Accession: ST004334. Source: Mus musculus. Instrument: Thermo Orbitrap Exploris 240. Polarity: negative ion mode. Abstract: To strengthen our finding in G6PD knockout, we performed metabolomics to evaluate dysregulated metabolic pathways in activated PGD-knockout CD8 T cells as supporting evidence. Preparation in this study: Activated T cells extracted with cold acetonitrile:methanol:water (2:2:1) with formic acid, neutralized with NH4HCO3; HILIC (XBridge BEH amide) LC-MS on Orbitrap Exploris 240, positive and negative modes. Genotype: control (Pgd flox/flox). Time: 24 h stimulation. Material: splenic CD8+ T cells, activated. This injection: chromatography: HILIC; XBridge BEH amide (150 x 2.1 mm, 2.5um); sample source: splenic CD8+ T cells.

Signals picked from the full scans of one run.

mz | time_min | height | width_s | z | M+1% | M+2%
184.986 | 13.64 | 9.9e5 | 6 | 1 | 3 | 9
191.020 | 13.67 | 2.5e7 | 13 | 1 | 8 | 4
179.056 | 13.67 | 7.4e6 | 7 | 1 | 6 | 1
239.077 | 13.67 | 7.2e6 | 7 | 1 | 8 | 1
111.009 | 13.67 | 2.9e6 | 7 | 1 | 8 | 2
96.970 | 13.71 | 1.8e7 | 5 | 1 | 0 | 1
505.988 | 13.71 | 8.9e6 | 8 | 1 | 24 | 12
184.002 | 13.71 | 1.5e6 | 8 | 1 | 3 | 2
426.021 | 13.71 | 1.5e6 | 10 | 1 | 23 | 10
263.475 | 13.71 | 7.9e5 | 8 | 2 | 28 | -
194.946 | 13.74 | 3.1e6 | 7 | - | - | -
196.895 | 13.74 | 1.4e6 | 8 | - | - | -
667.065 | 13.74 | 1.3e6 | 5 | 1 | 22 | 43
333.029 | 13.74 | 9.2e5 | 7 | - | - | -
611.145 | 13.74 | 7.3e5 | 7 | 1 | 23 | 6
96.970 | 13.76 | 2.0e7 | 7 | 1 | 0 | 1
78.959 | 13.76 | 4.2e6 | 11 | - | - | -
338.987 | 13.76 | 2.7e6 | 8 | 1 | 7 | 24
176.936 | 13.76 | 2.2e6 | 13 | - | - | -
259.023 | 13.76 | 1.4e6 | 12 | 1 | 7 | 20
482.961 | 13.78 | 4.0e6 | 8 | 1 | 29 | 16
402.994 | 13.78 | 1.0e6 | 8 | 1 | 26 | 12
168.043 | 13.78 | 7.7e5 | 8 | - | - | -
481.977 | 13.80 | 8.7e5 | 9 | 1 | 20 | 10
94.981 | 13.80 | 6.8e5 | 17 | - | - | -
96.970 | 13.88 | 1.3e7 | 17 | - | - | -
254.913 | 13.93 | 6.7e5 | 12 | - | - | -
78.959 | 13.96 | 1.0e6 | 9 | - | - | -
94.981 | 13.98 | 9.7e5 | 13 | - | - | -
78.959 | 14.00 | 1.1e6 | 15 | - | - | -
133.014 | 14.00 | 9.6e5 | 15 | - | - | -
242.080 | 14.02 | 1.0e7 | 9 | 1 | 8 | 1
168.043 | 14.02 | 6.8e6 | 7 | 1 | 4 | 1
89.024 | 14.02 | 1.8e6 | 12 | - | - | -
280.036 | 14.02 | 1.1e6 | 9 | 1 | 5 | 1
141.017 | 14.02 | 9.1e5 | 18 | - | - | -
94.981 | 14.07 | 1.1e6 | 15 | - | - | -
174.947 | 14.09 | 6.5e5 | 14 | - | - | -
89.024 | 14.11 | 7.9e6 | 7 | 1 | 3 | 1
89.024 | 14.16 | 2.5e6 | 19 | 1 | 10 | 4
96.970 | 14.21 | 3.9e6 | 20 | - | - | -
174.947 | 14.21 | 8.7e5 | 7 | - | - | -
141.017 | 14.28 | 6.6e5 | 10 | - | - | -
94.981 | 14.34 | 1.1e6 | 12 | - | - | -
174.947 | 14.34 | 9.0e5 | 12 | - | - | -
114.980 | 14.65 | 9.2e5 | 7 | - | - | -
94.981 | 14.68 | 1.3e6 | 24 | - | - | -
156.991 | 14.70 | 1.6e7 | 10 | - | - | -
194.947 | 14.75 | 8.7e5 | 14 | - | - | -
156.991 | 14.80 | 2.3e7 | 5 | 1 | 4 | -
157.994 | 14.80 | 1.0e6 | 10 | - | - | -
141.017 | 14.80 | 8.8e5 | 25 | - | - | -
194.947 | 14.89 | 9.3e5 | 9 | - | - | -
96.970 | 14.91 | 2.6e6 | 42 | - | - | -
158.970 | 14.91 | 1.5e6 | 18 | 1 | 3 | 1
157.994 | 14.91 | 1.2e6 | 7 | - | - | -
236.861 | 14.95 | 1.7e6 | 30 | 1 | 2 | 21
192.958 | 14.95 | 9.0e5 | 34 | - | - | -
252.893 | 14.97 | 1.6e6 | 26 | - | - | -
310.935 | 14.97 | 1.3e6 | 23 | 1 | 6 | 22
334.839 | 14.97 | 8.6e5 | 24 | 1 | 4 | 27
156.991 | 14.99 | 2.9e7 | 19 | 1 | 4 | 7
294.903 | 14.99 | 2.5e6 | 24 | 1 | 5 | 22
254.968 | 14.99 | 9.6e5 | 23 | - | - | -
352.943 | 14.99 | 7.9e5 | 21 | 1 | 8 | 20
408.910 | 14.99 | 6.5e5 | 20 | - | - | -
89.024 | 15.02 | 1.9e6 | 6 | - | - | -
141.017 | 15.02 | 1.4e6 | 12 | - | - | -
392.879 | 15.02 | 1.1e6 | 22 | 1 | 7 | 28
350.868 | 15.02 | 7.4e5 | 23 | 1 | 5 | -
212.957 | 15.03 | 6.6e5 | 28 | - | - | -
114.980 | 15.05 | 1.6e6 | 27 | - | - | -
158.970 | 15.05 | 1.6e6 | 14 | - | - | -
141.017 | 15.08 | 4.7e6 | 4 | - | - | -
99.006 | 15.12 | 1.1e6 | 4 | - | - | -
141.017 | 15.14 | 1.6e7 | 3 | - | - | -
236.919 | 15.17 | 9.5e5 | 9 | 1 | 3 | 12
220.887 | 15.17 | 8.3e5 | 9 | 1 | 2 | 11
278.929 | 15.19 | 1.5e6 | 10 | 1 | 5 | 14
141.017 | 15.21 | 4.9e7 | 4 | - | - | -
238.994 | 15.21 | 8.0e5 | 13 | 1 | 6 | 7
176.984 | 15.21 | 7.4e5 | 7 | - | - | -
360.931 | 15.23 | 7.4e5 | 10 | 1 | 7 | 15
99.006 | 15.25 | 5.4e6 | 4 | - | - | -
220.945 | 15.25 | 1.2e6 | 9 | 1 | 3 | 6
262.955 | 15.27 | 2.6e6 | 11 | 1 | 4 | 6
89.024 | 15.27 | 1.7e6 | 50 | - | - | -
278.987 | 15.27 | 1.1e6 | 13 | 1 | 6 | 6
302.948 | 15.27 | 8.2e5 | 11 | 1 | 6 | 8
94.981 | 15.28 | 1.4e6 | 21 | - | - | -
176.984 | 15.28 | 8.4e5 | 15 | - | - | -
141.013 | 15.28 | 6.3e5 | 4 | - | - | -
99.006 | 15.30 | 7.7e6 | 5 | - | - | -
344.957 | 15.30 | 1.6e6 | 12 | 1 | 6 | 7
384.949 | 15.30 | 6.2e5 | 12 | 1 | 8 | 6
360.988 | 15.32 | 1.3e6 | 15 | - | - | -
320.997 | 15.32 | 1.1e6 | 19 | 1 | 8 | 7
141.013 | 15.33 | 1.1e6 | 10 | - | - | -
426.960 | 15.33 | 1.0e6 | 13 | 1 | 10 | 9
270.943 | 15.33 | 7.5e5 | 13 | 1 | 5 | -
172.958 | 15.35 | 7.5e5 | 9 | - | - | -
442.992 | 15.36 | 7.7e5 | 18 | 1 | 12 | -
508.964 | 15.36 | 7.6e5 | 15 | 1 | 12 | -
223.020 | 15.38 | 1.5e7 | 8 | - | - | -
402.999 | 15.38 | 8.2e5 | 23 | 1 | 11 | 9
142.020 | 15.43 | 7.5e6 | 6 | - | - | -
99.006 | 15.47 | 8.8e6 | 5 | - | - | -
141.017 | 15.52 | 2.4e8 | 8 | - | - | -
119.017 | 15.52 | 9.1e5 | 10 | - | - | -
179.038 | 15.55 | 1.1e6 | 23 | - | - | -
181.010 | 15.56 | 7.1e6 | 26 | - | - | -
141.013 | 15.56 | 2.3e6 | 9 | - | - | -
450.979 | 15.58 | 2.4e6 | 29 | 1 | 10 | -
99.006 | 15.61 | 1.0e7 | 9 | 1 | 2 | -
141.014 | 15.61 | 1.9e6 | 16 | - | - | -
119.017 | 15.61 | 9.4e5 | 14 | - | - | -
227.692 | 15.61 | 7.2e5 | 14 | - | - | -
142.020 | 15.62 | 1.1e7 | 11 | 1 | 1 | -
638.948 | 15.62 | 6.4e5 | 27 | - | - | -
614.986 | 15.64 | 1.8e6 | 23 | - | - | -
428.021 | 15.64 | 8.5e5 | 22 | - | - | -
778.993 | 15.64 | 7.4e5 | 17 | 1 | 36 | -
557.954 | 15.64 | 6.3e5 | 22 | - | - | -
586.974 | 15.65 | 1.3e6 | 17 | 1 | 15 | -
202.079 | 15.65 | 8.7e5 | 27 | 1 | 18 | -
552.037 | 15.65 | 8.7e5 | 17 | 1 | 24 | -
264.016 | 15.65 | 7.2e5 | 29 | - | - | -
553.988 | 15.65 | 6.5e5 | 17 | - | - | -
492.990 | 15.67 | 6.7e6 | 24 | 1 | 11 | -
141.020 | 15.67 | 2.4e6 | 16 | - | - | -
668.978 | 15.67 | 9.4e5 | 15 | 2 | 50 | -
524.967 | 15.67 | 7.4e5 | 17 | - | - | -
504.971 | 15.67 | 7.4e5 | 19 | 2 | 35 | -
345.014 | 15.68 | 1.6e7 | 26 | 1 | 9 | -
656.997 | 15.68 | 3.4e6 | 17 | - | - | -
680.958 | 15.68 | 2.0e6 | 20 | - | - | -
598.955 | 15.68 | 1.7e6 | 24 | - | - | -
762.962 | 15.68 | 1.4e6 | 18 | 1 | 20 | -
715.039 | 15.68 | 1.2e6 | 16 | 1 | 20 | 7
844.965 | 15.68 | 9.7e5 | 18 | 1 | 27 | -
591.025 | 15.68 | 8.9e5 | 20 | 1 | 17 | -
615.995 | 15.68 | 6.4e5 | 14 | 2 | 43 | -
141.017 | 15.70 | 2.6e8 | 13 | 1 | 4 | 1
305.023 | 15.70 | 4.4e7 | 21 | 1 | 9 | 1
223.020 | 15.70 | 3.2e7 | 24 | 1 | 6 | -
387.025 | 15.70 | 3.1e7 | 19 | 1 | 11 | 2
469.029 | 15.70 | 1.5e7 | 17 | 1 | 11 | 3
99.006 | 15.70 | 1.0e7 | 7 | - | - | -
410.986 | 15.70 | 8.9e6 | 26 | 1 | 10 | -
427.018 | 15.70 | 8.1e6 | 24 | - | - | -
574.994 | 15.70 | 5.5e6 | 21 | 1 | 14 | -
509.022 | 15.70 | 3.8e6 | 21 | 1 | 13 | -
633.036 | 15.70 | 2.8e6 | 16 | 1 | 14 | -
696.990 | 15.70 | 1.3e6 | 20 | 1 | 34 | 9
639.957 | 15.70 | 7.6e5 | 17 | 1 | 12 | -
647.973 | 15.70 | 7.1e5 | 17 | 1 | 13 | -
802.954 | 15.70 | 6.7e5 | 20 | 1 | 49 | -
551.032 | 15.72 | 6.0e6 | 17 | - | - | -
739.001 | 15.72 | 2.1e6 | 17 | 1 | 21 | -
821.004 | 15.72 | 1.3e6 | 14 | - | - | -
627.976 | 15.72 | 1.3e6 | 17 | 2 | 39 | -
545.972 | 15.72 | 1.0e6 | 17 | 1 | 17 | -
606.971 | 15.72 | 8.8e5 | 17 | - | - | -
565.969 | 15.72 | 8.3e5 | 20 | 1 | 15 | -
127.001 | 15.73 | 1.6e6 | 31 | - | - | -
142.020 | 15.75 | 1.1e7 | 6 | - | - | -
263.013 | 15.75 | 1.1e7 | 29 | - | - | -
532.983 | 15.75 | 2.2e6 | 26 | 1 | 16 | -
227.693 | 15.75 | 7.5e5 | 5 | - | - | -
99.006 | 15.76 | 1.1e7 | 7 | - | - | -
181.010 | 15.76 | 7.6e6 | 8 | - | - | -
328.985 | 15.76 | 6.6e6 | 31 | - | - | -
141.021 | 15.76 | 1.9e6 | 7 | - | - | -
282.958 | 15.76 | 1.6e6 | 29 | 1 | 4 | -
364.959 | 15.76 | 9.6e5 | 27 | - | - | -
446.963 | 15.76 | 6.4e5 | 24 | - | - | -
516.951 | 15.78 | 1.3e6 | 28 | - | - | -
141.022 | 15.78 | 1.0e6 | 5 | - | - | -
246.981 | 15.79 | 7.7e6 | 36 | 1 | 5 | 1
368.975 | 15.79 | 2.6e6 | 31 | - | - | -
434.948 | 15.79 | 1.1e6 | 30 | 1 | 8 | -
96.970 | 15.81 | 3.3e6 | 5 | - | - | -
286.974 | 15.81 | 2.5e6 | 9 | 1 | 7 | -
352.944 | 15.81 | 1.2e6 | 8 | 1 | 6 | -
260.976 | 15.81 | 9.6e5 | 34 | 1 | 4 | -
204.971 | 15.82 | 2.9e6 | 6 | 1 | 3 | -
94.981 | 15.82 | 1.5e6 | 7 | - | - | -
270.943 | 15.82 | 1.3e6 | 6 | 1 | 4 | -
99.006 | 15.84 | 7.5e6 | 3 | - | - | -
96.970 | 15.84 | 3.9e6 | 4 | - | - | -
178.973 | 15.84 | 2.0e6 | 13 | 1 | 2 | -
188.939 | 15.84 | 8.0e5 | 6 | - | - | -
96.970 | 15.88 | 4.3e6 | 8 | - | - | -
99.006 | 15.88 | 4.0e6 | 12 | - | - | -
78.959 | 15.90 | 6.3e5 | 6 | - | - | -
141.017 | 15.92 | 1.6e7 | 9 | - | - | -
94.981 | 15.92 | 1.1e6 | 5 | - | - | -
89.024 | 15.92 | 9.4e5 | 13 | - | - | -
89.025 | 15.98 | 8.4e5 | 5 | - | - | -
94.981 | 16.00 | 1.0e6 | 17 | - | - | -
